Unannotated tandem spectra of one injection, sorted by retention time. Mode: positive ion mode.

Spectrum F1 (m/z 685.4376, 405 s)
64.9322:1.06;
104.9554:1.18;
176.0390:1.03;
184.8654:2.49;
214.9434:0.79;
228.9628:1.48;
244.9379:0.92;
266.8738:0.80;
346.7831:0.96;
371.1631:0.73;
421.1242:0.73;
519.2587:10.15;
520.2559:2.33;
683.4263:0.82;
685.4372:100.00

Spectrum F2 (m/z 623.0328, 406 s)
125.9584:7.03;
184.8654:7.57;
228.9635:7.53;
267.9256:4.82;
269.9212:5.50;
287.9345:4.55;
289.9285:6.56;
290.9148:6.13;
311.9336:4.87;
329.9462:5.02;
331.9429:13.10;
349.9574:4.09;
351.9493:6.83;
353.9423:8.16;
354.9270:4.47;
391.9685:6.30;
393.9619:19.68;
413.9676:15.24;
415.9658:18.16;
455.9833:22.07;
457.9802:8.62;
475.9895:24.98;
476.9957:4.97;
477.9828:44.02;
540.0043:100.00;
541.0043:8.13;
558.0135:32.00;
623.0320:74.72

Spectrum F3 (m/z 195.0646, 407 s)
69.0021:3.23;
83.0197:9.59;
109.0052:5.36;
110.0362:24.28;
123.0105:13.54;
138.0360:100.00;
139.0380:4.52;
195.0643:29.91

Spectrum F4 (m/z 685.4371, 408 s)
162.8813:0.78;
184.8650:3.24;
186.9702:0.63;
188.9449:0.85;
228.9653:1.13;
266.8734:0.99;
292.9453:0.71;
346.7764:0.89;
421.1295:0.96;
446.7072:0.69;
519.2596:7.24;
520.2632:2.42;
683.4340:0.79;
685.4369:100.00

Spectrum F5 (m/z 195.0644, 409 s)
83.0210:9.17;
109.0048:3.36;
110.0365:36.99;
111.0203:3.66;
123.0104:22.86;
138.0358:100.00;
139.0369:7.43;
154.0446:3.74;
195.0639:26.39

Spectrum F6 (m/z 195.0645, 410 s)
83.0207:8.75;
109.0042:4.98;
110.0368:20.96;
123.0108:11.80;
138.0356:100.00;
139.0391:6.99;
195.0636:24.74

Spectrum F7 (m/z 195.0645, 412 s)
69.0023:4.99;
83.0204:9.94;
109.0046:5.54;
110.0363:31.37;
123.0106:19.38;
138.0357:100.00;
139.0396:5.46;
195.0644:27.15

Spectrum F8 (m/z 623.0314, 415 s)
125.9581:3.78;
184.8648:14.18;
228.9610:4.90;
248.9614:4.21;
266.8776:4.09;
269.9200:6.95;
289.9295:5.25;
291.9241:3.76;
331.9407:13.14;
332.9223:4.92;
333.9384:4.95;
351.9514:6.95;
353.9466:3.88;
393.9617:15.75;
395.9615:4.21;
413.9701:14.51;
415.9665:15.70;
455.9829:19.21;
457.9727:4.11;
475.9879:22.56;
476.9914:4.31;
477.9833:46.99;
478.9829:7.61;
540.0037:100.00;
541.0104:5.81;
558.0141:30.49;
559.0174:4.36;
623.0319:71.38

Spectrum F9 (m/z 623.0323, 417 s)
125.9602:5.20;
184.8629:15.55;
228.9589:5.23;
266.8727:5.61;
269.9185:4.95;
287.9299:7.29;
289.9289:10.95;
291.9245:6.70;
292.9113:6.00;
329.9452:6.24;
331.9446:8.58;
333.9353:4.22;
351.9472:7.39;
373.9530:12.41;
393.9641:25.20;
395.9557:8.30;
413.9691:17.26;
414.9562:6.59;
415.9660:20.53;
455.9822:21.12;
456.9797:4.92;
457.9822:6.76;
475.9887:22.77;
477.9828:37.00;
540.0032:100.00;
541.0018:7.81;
558.0154:46.23;
623.0312:92.62

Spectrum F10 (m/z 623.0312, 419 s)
125.9587:5.51;
184.8652:15.24;
228.9631:5.19;
248.9614:5.25;
269.9179:5.36;
289.9280:9.67;
290.9106:5.19;
331.9399:10.49;
346.7778:4.13;
351.9511:10.52;
352.9373:4.69;
353.9436:6.99;
354.9217:4.30;
371.9576:5.19;
393.9595:24.55;
395.9594:4.45;
413.9688:15.24;
415.9657:14.00;
416.9523:4.22;
455.9827:16.19;
457.9771:8.17;
475.9898:23.29;
477.9840:41.65;
494.0029:4.36;
540.0043:100.00;
541.0046:8.66;
558.0146:30.28;
623.0309:75.06

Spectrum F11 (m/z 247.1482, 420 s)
80.9076:3.04;
83.0218:6.16;
107.0259:11.47;
124.0549:100.00;
125.0573:6.36;
148.0571:31.42;
165.0860:5.40;
184.8651:9.23;
185.8685:3.12;
189.0885:7.88

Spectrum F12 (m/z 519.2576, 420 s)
81.0299:1.43;
104.9565:3.25;
123.0838:5.40;
124.0884:1.47;
172.9496:1.30;
184.8654:10.02;
185.8622:1.84;
186.9699:2.98;
209.9250:1.37;
242.8313:1.66;
444.3786:5.82;
446.3958:6.91;
517.3759:1.69;
517.4725:3.21;
519.2578:100.00

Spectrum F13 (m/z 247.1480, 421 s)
80.9068:5.46;
83.0204:4.94;
107.0249:6.48;
124.0549:100.00;
125.0542:4.39;
148.0574:27.08;
149.0609:4.03;
165.0863:15.77;
166.9787:4.75;
184.8632:10.99

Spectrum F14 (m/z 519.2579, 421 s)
104.9567:5.55;
123.0841:4.79;
184.8633:10.94;
186.9708:2.45;
373.3004:1.09;
379.3384:1.20;
380.3359:1.37;
444.3791:6.11;
445.3832:1.14;
446.3924:2.29;
517.3779:1.75;
517.4703:2.88;
519.2565:100.00

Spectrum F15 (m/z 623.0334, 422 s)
125.9595:5.08;
184.8659:17.85;
186.9712:6.91;
228.9646:8.98;
245.9162:4.49;
289.9288:8.48;
290.9120:5.14;
291.9241:4.29;
311.9302:9.76;
329.9421:5.01;
331.9400:15.40;
346.7748:6.62;
351.9503:11.60;
371.9595:6.19;
373.9576:5.57;
393.9590:18.15;
395.9588:4.88;
413.9698:20.63;
415.9619:12.97;
416.9570:4.19;
455.9822:25.38;
457.9763:8.39;
475.9883:24.04;
477.9825:39.15;
540.0024:100.00;
541.0092:8.13;
558.0116:24.44;
623.0311:73.44

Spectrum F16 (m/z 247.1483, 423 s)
80.9083:3.88;
83.0194:3.17;
107.0245:11.21;
124.0546:100.00;
148.0578:24.67;
165.0856:3.81;
166.9801:4.39;
184.8640:12.40;
189.0904:3.78

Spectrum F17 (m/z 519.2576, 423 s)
64.9337:1.42;
104.9565:3.58;
123.0844:6.38;
132.9550:1.51;
172.9519:1.93;
184.8648:11.00;
186.9697:2.33;
251.1291:1.39;
378.3259:1.42;
444.3806:3.31;
445.3812:2.21;
446.3919:4.58;
447.3974:1.26;
517.3606:2.37;
517.4657:2.58;
519.2576:100.00

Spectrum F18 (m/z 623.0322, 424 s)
104.9553:3.88;
184.8642:14.80;
228.9642:9.41;
269.9180:5.47;
287.9330:5.13;
289.9301:6.53;
290.9138:4.07;
309.9373:4.50;
311.9344:4.34;
329.9472:8.05;
331.9412:7.72;
346.7761:5.96;
349.9468:5.73;
351.9509:9.38;
353.9467:3.94;
393.9641:14.47;
413.9727:16.92;
415.9651:12.08;
416.9498:4.40;
455.9808:18.39;
457.9812:7.65;
475.9910:14.28;
477.9873:31.62;
478.9755:6.79;
540.0042:100.00;
541.0002:8.21;
558.0167:27.10;
623.0318:69.77

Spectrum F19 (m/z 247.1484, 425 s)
80.9072:5.34;
107.0253:8.51;
120.0456:3.56;
124.0540:100.00;
125.0562:4.04;
148.0572:31.35;
165.0865:8.23;
184.8641:12.46

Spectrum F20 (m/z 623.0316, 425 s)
104.9566:6.41;
176.0406:7.42;
184.8649:12.05;
186.9691:4.83;
228.9653:7.65;
242.8290:4.97;
247.9182:7.12;
289.9296:6.08;
290.9177:4.83;
311.9343:5.91;
329.9412:7.08;
331.9403:16.95;
333.9395:8.52;
351.9518:7.15;
353.9477:5.74;
373.9544:6.38;
393.9619:22.08;
395.9597:6.51;
413.9680:11.18;
415.9644:17.91;
455.9821:21.99;
457.9757:5.20;
475.9895:20.28;
477.9844:41.25;
540.0057:100.00;
541.0068:11.98;
558.0130:23.79;
623.0342:70.61

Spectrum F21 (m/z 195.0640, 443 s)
110.0358:26.76;
123.0091:15.97;
138.0359:100.00;
195.0638:25.00

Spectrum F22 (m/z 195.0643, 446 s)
98.0232:5.49;
109.0045:8.94;
110.0373:25.02;
123.0090:8.63;
138.0360:100.00;
195.0647:10.74

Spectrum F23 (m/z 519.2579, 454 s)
104.9563:10.07;
123.0827:5.04;
172.9522:1.31;
176.0399:1.49;
184.8660:5.00;
186.9705:8.56;
268.9852:1.58;
284.7968:1.13;
378.3291:3.44;
444.3784:5.05;
445.3797:2.15;
446.3956:4.74;
447.4005:1.99;
517.4731:6.20;
519.2582:100.00

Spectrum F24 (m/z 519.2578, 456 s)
104.9563:10.77;
123.0845:7.92;
132.9549:1.60;
175.0093:1.41;
176.0406:3.65;
184.8634:6.29;
186.9715:7.21;
196.9689:1.79;
268.9787:2.06;
378.3304:1.67;
380.3443:1.23;
437.1850:1.26;
444.3729:4.07;
445.3820:1.57;
446.3931:5.23;
447.3997:1.99;
503.2546:1.18;
517.3670:3.48;
517.4665:4.04;
519.2580:100.00

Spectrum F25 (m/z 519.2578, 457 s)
81.0299:1.19;
104.9568:11.68;
123.0846:9.85;
124.0854:1.17;
132.9557:1.39;
148.8943:1.46;
172.9551:2.17;
178.9708:1.12;
184.8646:6.43;
186.9705:5.87;
214.9514:1.12;
266.8740:1.59;
268.9838:2.07;
284.7953:1.22;
380.3443:2.20;
437.1897:1.31;
444.3779:7.04;
445.3809:3.51;
446.3917:3.59;
517.3211:1.19;
517.3674:1.41;
517.4647:9.56;
519.2577:100.00

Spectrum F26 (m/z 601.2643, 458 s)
104.9563:10.67;
172.9504:3.23;
175.0078:3.56;
176.0434:3.46;
184.8632:7.51;
186.9723:11.04;
228.9629:3.99;
266.8724:3.49;
284.7965:3.82;
519.2578:100.00;
520.2617:40.38;
521.2656:7.08;
522.2631:3.79;
599.4918:5.40

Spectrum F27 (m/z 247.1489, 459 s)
80.9072:3.63;
107.0245:10.62;
124.0544:100.00;
148.0588:21.52;
165.0862:12.88;
166.9828:6.79;
184.8644:9.01

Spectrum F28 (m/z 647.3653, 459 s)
104.9556:4.79;
162.0263:1.36;
172.9535:2.21;
176.0433:2.48;
184.8657:5.87;
186.9706:4.47;
228.9645:2.78;
254.9661:2.62;
262.8492:1.34;
266.8767:3.74;
268.9812:2.96;
284.7953:1.38;
285.7973:1.38;
645.3694:1.75;
647.3661:100.00

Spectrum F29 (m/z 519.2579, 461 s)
81.0279:1.39;
90.9390:2.86;
104.9568:13.29;
107.9300:1.97;
123.0840:11.24;
148.8976:1.71;
172.9526:1.91;
176.0396:2.24;
176.9898:1.99;
184.8632:5.27;
186.9710:8.05;
191.0013:1.41;
275.1560:1.35;
378.3240:1.73;
380.3443:2.64;
437.1935:1.47;
444.3813:9.18;
446.3884:5.50;
447.3936:2.15;
517.3704:1.67;
517.4701:8.88;
519.2571:100.00

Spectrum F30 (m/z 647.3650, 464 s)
104.9567:1.88;
172.9562:0.64;
175.0073:0.67;
184.8652:0.94;
186.9744:1.54;
228.9663:0.55;
266.8764:0.87;
268.9821:1.07;
608.4250:0.58;
647.3647:100.00

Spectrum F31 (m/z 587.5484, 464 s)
104.9566:8.37;
123.0860:1.12;
148.8982:1.26;
172.9548:2.54;
175.0088:1.09;
176.0406:4.42;
184.8655:3.38;
186.9716:8.39;
210.0288:0.96;
254.9617:1.39;
519.2591:16.59;
520.2622:4.84;
521.2697:1.39;
585.4516:1.28;
585.5300:2.86;
587.5483:100.00

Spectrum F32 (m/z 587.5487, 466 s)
104.9572:6.57;
123.0849:1.03;
128.9256:0.97;
166.9849:1.18;
172.9548:1.65;
175.0085:1.05;
176.0402:2.32;
184.8640:3.40;
186.9708:4.33;
209.9222:1.03;
254.9684:1.60;
323.1542:1.18;
514.4653:1.57;
515.4622:1.49;
519.2586:17.48;
520.2599:4.25;
521.2593:1.35;
585.4862:0.90;
585.5321:1.98;
587.5482:100.00

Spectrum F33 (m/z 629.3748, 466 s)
64.9342:9.53;
104.9578:35.13;
172.9558:5.97;
184.8654:7.37;
186.9711:17.90;
196.9689:8.28;
209.9276:5.97;
214.9430:5.88;
268.9807:9.44;
284.7995:7.54;
299.1143:5.47;
474.3014:6.71;
627.5353:13.67;
629.3771:100.00

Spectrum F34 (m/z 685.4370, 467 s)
104.9570:0.81;
186.9695:1.17;
519.2569:2.73;
520.2634:0.81;
647.3663:2.07;
683.3480:0.58;
685.4368:100.00

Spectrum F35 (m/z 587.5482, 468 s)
104.9571:6.98;
107.9325:1.39;
156.9699:1.27;
166.9772:2.05;
172.9532:4.24;
175.0119:1.38;
176.0401:3.32;
176.9884:1.33;
184.8627:3.29;
186.9701:4.57;
203.0466:1.03;
235.9685:1.46;
254.9656:2.16;
267.8813:1.10;
268.9845:1.77;
302.8454:1.16;
519.2554:18.21;
520.2624:7.45;
585.4432:2.33;
585.5337:4.24;
587.5474:100.00

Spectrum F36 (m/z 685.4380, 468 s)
104.9575:0.56;
186.9707:0.78;
519.2595:2.10;
520.2609:0.76;
647.3654:1.48;
683.3439:0.63;
683.4277:0.53;
685.4371:100.00

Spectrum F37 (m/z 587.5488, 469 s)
104.9560:5.78;
123.0834:2.08;
166.9779:1.07;
172.9549:3.72;
175.0096:2.15;
176.0408:2.25;
184.8625:3.05;
186.9707:7.95;
323.1461:1.06;
343.2080:1.56;
418.2465:1.18;
515.4619:1.79;
519.2577:22.13;
520.2622:6.98;
521.2708:1.82;
585.4408:1.13;
585.5339:3.24;
587.5480:100.00

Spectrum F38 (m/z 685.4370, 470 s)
104.9569:0.64;
186.9697:1.03;
519.2565:2.44;
520.2604:0.64;
647.3634:0.98;
683.3481:0.54;
685.4367:100.00

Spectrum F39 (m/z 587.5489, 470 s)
90.9408:1.12;
104.9569:6.46;
172.9551:4.03;
173.9589:0.97;
175.0081:1.02;
176.0396:1.82;
184.8644:4.00;
186.9714:6.55;
266.8734:1.65;
268.9833:1.41;
357.1375:1.27;
474.3062:2.69;
516.4695:0.99;
519.2574:19.68;
520.2605:5.96;
585.4412:3.36;
585.5225:2.00;
587.5480:100.00

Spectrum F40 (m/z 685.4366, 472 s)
104.9594:0.70;
176.0414:0.65;
186.9714:1.22;
268.9814:0.53;
519.2574:2.98;
520.2656:0.83;
608.4189:1.05;
685.4358:100.00

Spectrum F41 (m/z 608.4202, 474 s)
64.9379:2.64;
104.9563:5.20;
123.0079:1.66;
166.9813:1.82;
172.9543:3.99;
176.9870:1.64;
184.8651:5.29;
184.9548:1.80;
186.9700:11.44;
196.9686:2.92;
214.9435:1.78;
228.9614:3.10;
268.9832:2.60;
310.3003:2.01;
311.2807:1.62;
531.4844:1.91;
605.3875:1.50;
608.4191:100.00

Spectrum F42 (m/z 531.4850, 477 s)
104.9571:5.22;
123.0836:4.58;
132.9547:1.59;
166.9825:2.41;
184.8640:5.26;
186.9707:4.72;
214.9451:2.63;
282.9655:1.35;
392.3427:2.97;
458.3959:7.23;
459.3963:3.82;
460.4048:4.64;
529.3641:2.13;
529.4136:2.47;
531.4841:100.00

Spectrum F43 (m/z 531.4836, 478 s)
104.9568:21.23;
123.0853:7.21;
132.9570:2.78;
134.9744:2.33;
166.9821:4.88;
182.0987:2.55;
184.8605:5.96;
186.9706:8.15;
214.9446:2.33;
299.1084:2.72;
392.3451:5.47;
393.3469:2.33;
458.3889:12.25;
459.3918:7.47;
460.4112:5.21;
531.4839:100.00

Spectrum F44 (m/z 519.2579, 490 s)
104.9577:8.36;
123.0841:12.16;
133.9893:1.44;
166.9836:1.59;
172.9507:2.03;
175.0078:2.41;
176.0376:1.80;
184.8720:1.48;
186.9697:6.18;
277.1308:1.61;
299.1113:1.44;
320.2408:1.99;
444.3773:6.94;
446.3945:7.40;
447.4054:3.91;
517.3675:3.55;
517.4703:6.92;
519.2579:100.00

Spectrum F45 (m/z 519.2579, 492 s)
104.9562:7.37;
120.9550:2.15;
123.0835:14.25;
124.0864:2.02;
132.9573:2.30;
163.0081:1.84;
166.9786:1.77;
172.9526:2.30;
175.0071:1.69;
176.0401:1.92;
186.9737:2.81;
268.9777:2.17;
301.2046:1.84;
380.3456:2.61;
437.1758:1.82;
444.3738:9.90;
446.3887:8.06;
447.3974:2.46;
517.4731:5.53;
519.2577:100.00

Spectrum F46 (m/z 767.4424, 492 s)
102.0908:14.06;
104.9566:3.58;
685.4368:100.00;
686.4404:57.57;
687.4411:12.03

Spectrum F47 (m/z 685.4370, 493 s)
685.4371:100.00

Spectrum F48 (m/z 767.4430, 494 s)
101.0345:3.09;
102.0918:10.10;
104.9572:3.66;
685.4356:100.00;
686.4396:51.07;
687.4437:11.87

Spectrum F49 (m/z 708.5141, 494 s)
186.9731:5.26;
228.9662:3.14;
268.9738:3.42;
439.2002:14.60;
440.2039:4.65;
495.2619:81.10;
496.2668:36.45;
497.2718:6.00;
551.3248:100.00;
552.3299:34.35;
553.3366:8.40;
607.3903:77.10;
608.3931:32.06;
609.3972:8.07;
663.4526:36.45;
664.4559:27.20;
665.4589:4.22

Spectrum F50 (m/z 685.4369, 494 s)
685.4370:100.00

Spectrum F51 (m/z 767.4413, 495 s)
102.0916:7.68;
685.4365:100.00;
686.4407:52.15;
687.4435:13.12

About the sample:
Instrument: impact HD
Preparation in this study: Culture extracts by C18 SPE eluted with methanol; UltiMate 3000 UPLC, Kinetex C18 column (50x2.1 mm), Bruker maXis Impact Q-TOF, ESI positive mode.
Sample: run type: pooled QC
Title: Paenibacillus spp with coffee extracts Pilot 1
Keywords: Paenibacillus, Coffee
